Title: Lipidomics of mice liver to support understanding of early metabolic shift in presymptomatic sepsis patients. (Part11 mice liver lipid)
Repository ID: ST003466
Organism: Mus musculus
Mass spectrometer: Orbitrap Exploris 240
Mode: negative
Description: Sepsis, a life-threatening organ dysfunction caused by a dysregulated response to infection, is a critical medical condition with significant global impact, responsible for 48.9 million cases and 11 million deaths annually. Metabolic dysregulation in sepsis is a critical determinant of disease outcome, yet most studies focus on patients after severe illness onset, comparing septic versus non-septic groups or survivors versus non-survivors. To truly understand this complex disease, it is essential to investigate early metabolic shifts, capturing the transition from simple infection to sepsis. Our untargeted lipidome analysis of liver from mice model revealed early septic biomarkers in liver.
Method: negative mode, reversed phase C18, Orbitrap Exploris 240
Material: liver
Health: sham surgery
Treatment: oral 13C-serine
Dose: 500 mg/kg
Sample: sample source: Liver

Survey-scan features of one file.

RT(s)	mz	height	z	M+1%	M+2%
381	271.007	1.7e5	-	-	-
385	261.892	1.2e5	-	-	-
385	209.834	7.7e4	-	-	-
385	303.939	7.3e4	-	-	-
385	218.817	6.3e4	-	-	-
389	773.533	2.7e5	1	43	-
389	494.106	9.2e4	-	-	-
389	753.506	8.7e4	-	-	-
390	830.494	1.4e5	1	76	-
390	368.889	7.7e4	-	-	-
390	866.448	7.5e4	-	-	-
390	831.044	7.2e4	-	-	-
390	898.480	6.9e4	-	-	-
390	297.869	6.1e4	-	-	-
391	816.070	1.4e5	-	-	-
391	813.193	8.9e4	-	-	-
391	892.464	8.4e4	1	74	-
391	876.574	7.8e4	-	-	-
391	833.042	7.1e4	-	-	-
391	260.932	6.5e4	-	-	-
391	228.846	6.2e4	-	-	-
391	495.242	5.7e4	-	-	-
391	771.146	3.4e5	1	61	73
391	773.069	3.4e5	-	-	-
391	849.123	2.5e5	1	76	55
391	870.046	1.9e5	1	56	-
391	742.154	1.7e5	1	67	75
391	868.047	1.6e5	1	67	-
391	774.504	1.4e5	1	67	-
391	841.070	1.2e5	1	85	67
391	843.148	1.1e5	1	69	-
391	804.478	9.0e4	1	75	-
391	555.229	8.3e4	-	-	-
391	783.060	7.1e4	-	-	-
391	632.816	6.9e4	-	-	-
391	812.116	6.6e4	-	-	-
391	486.881	6.5e4	-	-	-
391	754.509	6.5e4	-	-	-
391	858.056	6.2e4	-	-	-
392	775.066	3.1e5	1	57	35
